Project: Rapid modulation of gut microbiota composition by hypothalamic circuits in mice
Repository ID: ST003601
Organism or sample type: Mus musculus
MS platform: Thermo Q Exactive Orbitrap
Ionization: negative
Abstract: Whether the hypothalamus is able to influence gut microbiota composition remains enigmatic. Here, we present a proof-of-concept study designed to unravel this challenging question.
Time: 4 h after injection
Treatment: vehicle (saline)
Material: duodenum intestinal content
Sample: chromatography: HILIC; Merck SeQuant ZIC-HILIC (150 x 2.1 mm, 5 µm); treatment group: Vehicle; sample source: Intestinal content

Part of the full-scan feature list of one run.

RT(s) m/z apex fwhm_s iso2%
1247 91.027 4.4e5 13 -
1247 225.927 2.8e5 74 -
1247 66.010 1.0e5 119 -
1247 235.973 6.9e4 52 -
1247 183.849 5.6e4 254 -
1247 303.960 4.9e4 42 -
1247 208.954 3.3e4 32 -
1247 354.957 2.7e4 32 -
1250 235.926 3.5e4 39 -
1253 210.932 3.4e4 55 -
1253 300.902 2.7e4 32 -
1260 154.063 2.7e4 19 -
1263 90.981 3.5e5 22 -
1263 236.954 3.2e4 32 -
1266 401.291 4.2e4 48 -
1266 126.021 4.0e4 80 -
1269 91.028 4.4e5 16 -
1269 107.995 7.2e4 93 -
1269 248.887 4.3e4 35 -
1269 69.009 4.2e4 74 -
1272 90.995 2.0e5 13 -
1272 90.998 1.8e5 51 -
1272 90.911 4.0e4 35 -
1276 90.990 9.6e4 100 -
1276 115.016 5.8e4 100 -
1276 243.062 4.7e4 19 -
1276 216.885 3.4e4 38 -
1276 88.041 3.3e4 19 -
1276 199.110 3.2e4 42 -
1276 467.302 3.0e4 19 -
1279 182.998 9.5e4 58 -
1279 92.929 6.0e4 16 -
1279 73.971 3.0e4 100 -
1282 90.980 3.6e5 16 -
1282 92.035 7.5e4 526 -
1282 91.991 7.2e4 55 -
1282 84.991 4.2e4 87 -
1282 325.239 4.2e4 19 -
1282 240.902 4.2e4 55 -
1282 187.943 3.9e4 26 -
1282 159.067 3.7e4 29 -
1282 144.925 3.5e4 19 -
1282 238.932 3.4e4 26 -
1285 174.042 5.3e4 35 -
1285 177.906 4.0e4 45 -
1285 227.141 3.3e4 13 -
1285 191.930 3.1e4 42 -
1288 105.020 7.4e5 206 -
1288 102.021 3.4e5 13 -
1288 197.809 1.4e5 19 -
1288 195.812 1.1e5 22 -
1288 187.098 1.1e5 13 -
1288 125.026 7.7e4 128 -
1288 187.873 7.3e4 35 -
1288 171.079 7.1e4 35 -
1288 192.068 6.7e4 67 -
1288 199.806 6.4e4 16 -
1288 165.838 4.9e4 13 -
1288 118.024 4.2e4 35 -
1288 116.908 4.1e4 74 -
1292 91.028 4.0e5 16 -
1292 90.982 3.4e5 19 -
1292 257.819 2.2e5 38 -
1292 197.853 6.2e4 55 -
1292 299.919 5.3e4 32 -
1292 117.057 5.2e4 84 -
1292 235.926 4.8e4 154 -
1292 220.963 3.1e4 38 -
1292 317.831 3.1e4 32 -
1292 84.944 2.9e4 29 -
1292 119.036 2.8e4 38 -
1295 68.996 2.8e5 22 -
1295 170.834 1.2e5 51 -
1295 199.850 4.9e4 29 -
1295 174.830 3.7e4 22 -
1295 173.966 3.0e4 42 -
1298 91.029 9.3e4 29 -
1298 172.831 6.2e4 71 -
1298 144.993 3.1e4 42 -
1301 174.003 3.3e5 254 -
1301 168.837 8.4e4 55 -
1301 195.856 6.4e4 61 -
1304 90.981 4.2e5 26 -
1304 91.016 1.2e5 26 -
1308 82.947 3.9e4 58 -
1314 115.016 5.1e4 193 -
1317 170.885 5.0e4 103 -
1317 229.156 2.8e4 29 -
1321 146.925 3.8e4 68 -
1324 148.045 2.7e5 16 -
1324 151.062 9.0e4 26 -
1324 114.991 5.0e4 71 -
1324 214.954 4.3e4 58 -
1324 177.041 3.7e4 45 -
1327 75.009 4.9e5 670 -
1327 195.052 9.5e4 58 -
1327 246.988 6.0e4 74 -
1327 131.047 5.8e4 19 -
1330 188.950 7.3e4 148 -
1330 216.884 4.1e4 35 -
1330 292.986 3.1e4 22 -
1333 94.973 5.1e4 55 -
1333 401.292 3.9e4 45 -
1337 194.083 5.8e4 45 -
1337 209.920 3.4e4 29 -
1340 182.997 9.4e4 119 -
1340 199.888 5.7e4 77 -
1340 173.058 4.8e4 52 -
1340 178.921 4.4e4 122 -
1340 206.922 4.2e4 145 -
1340 467.302 3.9e4 39 -
1340 69.009 3.8e4 84 -
1343 175.026 6.5e4 45 -
1343 132.068 5.9e4 100 -
1343 118.905 5.4e4 164 -
1343 192.034 5.4e4 129 -
1346 144.047 4.1e4 39 -
1346 190.856 3.1e4 26 -
1350 207.052 5.5e5 16 -
1350 209.067 5.2e5 16 -
1350 130.089 2.8e5 13 -
1350 161.047 2.6e5 16 -
1350 88.041 1.7e5 13 -
1350 179.057 1.3e5 13 -
1350 193.036 1.3e5 22 -
1350 197.068 1.1e5 32 -
1350 275.906 8.5e4 71 -
1350 199.806 6.8e4 113 -
1350 91.991 6.7e4 52 -
1350 114.057 5.0e4 23 -
1350 140.037 4.5e4 71 -
1350 164.958 4.0e4 167 -
1353 129.057 2.3e5 817 -
1353 197.964 1.7e5 420 -
1353 210.868 7.1e4 65 -
1353 124.892 6.3e4 29 -
1353 112.042 4.8e4 42 -
1353 130.063 4.5e4 26 -
1353 125.874 3.4e4 45 -
1356 190.929 5.9e5 401 -
1356 90.980 2.2e5 19 -
1356 146.940 2.1e5 184 -
1356 90.982 1.8e5 26 -
1356 190.860 1.4e5 77 -
1356 248.960 9.4e4 212 -
1356 172.959 5.7e4 119 -
1356 239.904 5.6e4 77 -
1356 88.989 5.4e4 23 -
1356 188.934 5.0e4 225 -
1356 116.909 4.6e4 16 -
1356 238.932 4.3e4 48 -
1359 90.981 4.6e5 58 -
1359 182.997 9.5e4 39 -
1359 115.041 6.9e4 189 -
1359 213.911 5.5e4 135 -
1359 136.911 4.1e4 119 -
1359 154.063 3.1e4 42 -
1359 302.942 2.9e4 16 -
1362 90.985 1.1e5 71 -
1362 91.022 9.6e4 39 -
1362 185.846 4.6e4 68 -
1362 128.879 4.3e4 42 -
1362 159.067 4.1e4 58 -
1362 159.966 4.1e4 61 -
1366 68.996 3.1e5 74 -
1366 228.999 1.7e5 106 -
1366 142.997 3.9e4 90 -
1366 216.884 3.5e4 32 -
1369 91.029 3.0e5 16 -
1369 182.898 4.3e4 77 -
1369 220.962 2.8e4 29 -
1372 91.015 1.2e5 36 -
1372 213.917 3.8e4 19 -
1372 189.871 3.6e4 45 -
1375 187.873 4.5e4 26 -
1375 174.042 3.2e4 26 -
1379 90.991 1.4e5 19 -
1379 326.904 6.0e4 71 -
1379 135.972 3.4e4 32 -
1379 119.036 2.8e4 23 -
1382 218.983 5.3e4 58 -
1382 113.026 5.2e4 141 -
1382 114.991 4.7e4 32 -
1382 142.983 3.6e4 26 -
1382 172.987 3.3e4 19 -
1382 255.922 2.7e4 29 -
1385 126.021 4.4e4 109 -
1385 304.236 3.6e4 16 -
1385 325.239 3.5e4 52 -
1385 243.062 3.0e4 22 -
1385 179.904 2.7e4 32 -
1388 90.981 4.2e5 23 -
1388 315.834 5.4e4 170 -
1388 238.932 5.0e4 45 -
1388 93.011 4.3e4 19 -
1388 147.031 4.0e4 29 -
1388 177.907 3.8e4 52 -
1388 207.837 3.5e4 19 -
1392 173.058 3.5e4 48 -
1395 90.980 3.2e5 19 -
